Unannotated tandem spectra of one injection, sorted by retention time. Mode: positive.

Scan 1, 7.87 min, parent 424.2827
147.944 (48), 226.953 (100), 266.145 (85), 285.684 (73), 288.923 (63), 310.867 (65), 313.209 (42), 335.155 (50)

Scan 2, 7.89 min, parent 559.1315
277.174 (33), 288.919 (62), 352.904 (71), 362.918 (79), 427.388 (33), 431.281 (21), 432.369 (10), 488.168 (73), 555.827 (85), 556.306 (85), 557.358 (92), 557.523 (52), 559.130 (67), 559.136 (100)

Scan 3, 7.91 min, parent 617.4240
149.189 (13), 175.131 (16), 281.134 (13), 345.912 (14), 354.902 (14), 358.292 (16), 361.221 (16), 415.390 (13), 442.853 (14), 488.842 (16), 600.884 (17), 613.906 (18), 615.895 (19), 617.423 (100)

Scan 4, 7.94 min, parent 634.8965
135.086 (41), 158.966 (36), 226.952 (100), 295.089 (37), 295.947 (30), 337.030 (37), 362.925 (54), 363.297 (38), 430.913 (83), 498.915 (38), 562.114 (33), 598.402 (41), 631.428 (57), 632.425 (33)

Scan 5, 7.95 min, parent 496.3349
158.963 (27), 226.950 (100), 252.149 (29), 294.935 (20), 307.871 (23), 337.103 (23), 362.931 (63), 430.905 (21)

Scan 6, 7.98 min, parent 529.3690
128.949 (8), 133.100 (8), 175.131 (12), 327.000 (10), 362.930 (8), 427.735 (9), 440.340 (9), 446.862 (11), 466.825 (12), 483.379 (11), 496.312 (8), 508.342 (14), 527.268 (10), 529.371 (100)

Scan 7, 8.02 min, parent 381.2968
144.180 (4), 189.161 (5), 226.950 (4), 243.940 (5), 268.890 (5), 276.909 (4), 293.303 (5), 294.163 (4), 301.216 (7), 303.233 (6), 352.133 (4), 373.154 (4), 379.277 (4), 381.297 (100)

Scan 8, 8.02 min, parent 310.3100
109.096 (16), 113.936 (13), 126.099 (16), 135.119 (13), 153.126 (14), 177.162 (10), 181.161 (14), 185.207 (17), 212.208 (10), 254.239 (13), 293.283 (12), 293.928 (12), 294.286 (22), 310.312 (100)

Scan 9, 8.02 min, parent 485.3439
216.920 (25), 226.950 (28), 267.908 (13), 288.940 (17), 352.902 (18), 372.167 (12), 373.308 (17), 387.319 (13), 479.771 (8), 483.234 (18), 485.344 (100)

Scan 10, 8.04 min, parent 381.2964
193.126 (10), 242.921 (14), 270.174 (15), 276.213 (16), 311.092 (14), 339.145 (17), 339.200 (16), 355.329 (13), 362.224 (18), 373.700 (20), 379.207 (21), 379.315 (9), 381.299 (100)

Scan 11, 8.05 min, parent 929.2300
226.959 (100), 252.864 (71), 337.023 (73), 389.024 (60), 507.856 (73), 642.114 (67), 796.772 (93), 831.807 (84), 882.520 (73), 892.326 (84), 925.016 (98), 927.081 (60), 927.639 (62), 927.700 (76)

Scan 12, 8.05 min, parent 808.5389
91.031 (85), 158.968 (96), 227.952 (60), 239.949 (98), 338.903 (58), 362.914 (100), 498.894 (56), 499.908 (71), 508.323 (88), 596.247 (71), 608.994 (81), 672.829 (58), 718.866 (58), 806.137 (77)

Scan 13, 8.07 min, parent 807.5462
159.966 (40), 202.964 (55), 226.955 (100), 299.195 (43), 301.216 (34), 323.156 (51), 574.168 (33), 611.384 (41), 613.097 (44), 634.877 (32), 702.862 (35), 804.567 (40), 805.590 (42), 807.544 (93)

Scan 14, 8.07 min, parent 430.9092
147.961 (21), 164.940 (2), 164.997 (26), 173.054 (15), 226.953 (100), 227.019 (8), 233.032 (14), 294.947 (41), 306.869 (6), 362.918 (11), 365.299 (22), 388.228 (19), 429.262 (20)

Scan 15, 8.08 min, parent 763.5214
245.942 (26), 285.176 (16), 402.219 (17), 408.313 (20), 420.887 (16), 430.913 (16), 445.218 (19), 454.742 (23), 620.368 (16), 626.834 (18), 697.091 (18), 727.967 (25), 744.709 (20), 763.519 (100)

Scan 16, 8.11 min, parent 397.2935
132.059 (11), 145.041 (11), 158.958 (11), 177.186 (8), 207.137 (13), 209.083 (12), 294.938 (9), 329.248 (9), 331.148 (9), 369.369 (8), 378.788 (10), 385.426 (9), 395.193 (9), 397.290 (100)

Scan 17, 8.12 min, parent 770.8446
158.965 (28), 226.953 (100), 230.952 (26), 362.933 (50), 413.327 (26), 430.908 (63), 457.378 (26), 498.894 (63), 566.890 (30), 634.877 (23), 639.087 (22), 702.845 (35), 757.352 (24), 764.109 (24)

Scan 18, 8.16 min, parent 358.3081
223.093 (14), 256.156 (12), 290.909 (9), 304.104 (10), 314.298 (15), 319.162 (11), 332.312 (17), 341.289 (14), 342.320 (10), 348.055 (13), 356.076 (16), 356.279 (15), 356.317 (10), 358.306 (100)

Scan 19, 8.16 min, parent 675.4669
226.962 (27), 242.918 (20), 345.087 (22), 362.922 (27), 437.192 (27), 472.912 (24), 511.956 (24), 533.965 (22), 571.140 (19), 585.440 (22), 606.154 (29), 636.896 (31), 652.414 (20), 675.468 (100)

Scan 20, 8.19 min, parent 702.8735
90.982 (28), 158.956 (25), 226.944 (43), 226.961 (19), 227.959 (20), 294.952 (25), 362.932 (25), 365.136 (21), 400.839 (23), 430.912 (100), 431.914 (22), 566.897 (23), 599.041 (23), 699.480 (22)

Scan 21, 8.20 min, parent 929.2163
226.956 (100), 270.986 (51), 294.932 (39), 301.203 (42), 342.055 (43), 364.927 (35), 527.345 (47), 566.876 (37), 764.815 (40), 796.756 (38), 831.843 (52), 837.489 (35), 926.356 (40), 929.228 (89)

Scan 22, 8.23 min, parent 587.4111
226.950 (7), 230.931 (8), 252.165 (9), 285.849 (9), 302.202 (7), 349.058 (12), 430.901 (18), 538.999 (11), 543.161 (7), 584.386 (24), 584.819 (9), 585.496 (8), 585.845 (8), 587.412 (100)

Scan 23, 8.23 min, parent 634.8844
160.972 (29), 226.949 (44), 226.971 (37), 288.274 (26), 303.157 (31), 362.930 (99), 430.921 (57), 432.932 (27), 470.219 (35), 498.894 (38), 603.863 (27), 632.412 (31), 632.454 (100), 633.114 (27)

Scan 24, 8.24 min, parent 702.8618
158.966 (31), 205.148 (32), 226.954 (43), 245.107 (32), 362.928 (66), 363.927 (39), 387.782 (38), 430.914 (100), 432.903 (34), 498.907 (47), 566.891 (87), 634.870 (33), 670.452 (33), 699.969 (41)

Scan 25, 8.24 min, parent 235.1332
171.798 (5), 173.119 (41), 217.076 (43), 235.130 (100)

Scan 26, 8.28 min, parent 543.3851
207.117 (21), 237.231 (16), 237.265 (21), 263.134 (17), 263.157 (10), 294.959 (18), 336.913 (8), 338.124 (12), 348.073 (11), 404.902 (10), 431.906 (10), 515.352 (14), 541.493 (14), 543.386 (100)

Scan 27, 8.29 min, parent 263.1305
193.090 (44), 197.764 (39), 219.133 (42), 259.727 (23), 261.139 (100)

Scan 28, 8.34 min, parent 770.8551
111.088 (25), 158.958 (35), 184.885 (19), 200.954 (19), 226.951 (100), 249.202 (29), 299.199 (22), 362.925 (40), 430.909 (33), 498.899 (50), 502.252 (22), 634.869 (28), 639.130 (26), 702.859 (34)

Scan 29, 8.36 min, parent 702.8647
158.963 (53), 223.253 (27), 226.950 (68), 227.193 (26), 295.947 (28), 299.151 (34), 362.922 (38), 430.914 (100), 431.919 (32), 432.932 (22), 498.909 (30), 566.883 (40), 692.820 (25), 699.983 (34)

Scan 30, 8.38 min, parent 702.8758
141.132 (30), 226.947 (76), 362.926 (82), 430.908 (100), 431.921 (44), 447.876 (36), 498.902 (70), 499.905 (31), 566.786 (34), 566.893 (85), 664.913 (38), 665.436 (36), 699.979 (31), 700.490 (32)

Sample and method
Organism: Homo sapiens
Instrument: maXis
Preparation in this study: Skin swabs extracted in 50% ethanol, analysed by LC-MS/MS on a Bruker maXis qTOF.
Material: facial skin swab
Time: day 5
Dataset: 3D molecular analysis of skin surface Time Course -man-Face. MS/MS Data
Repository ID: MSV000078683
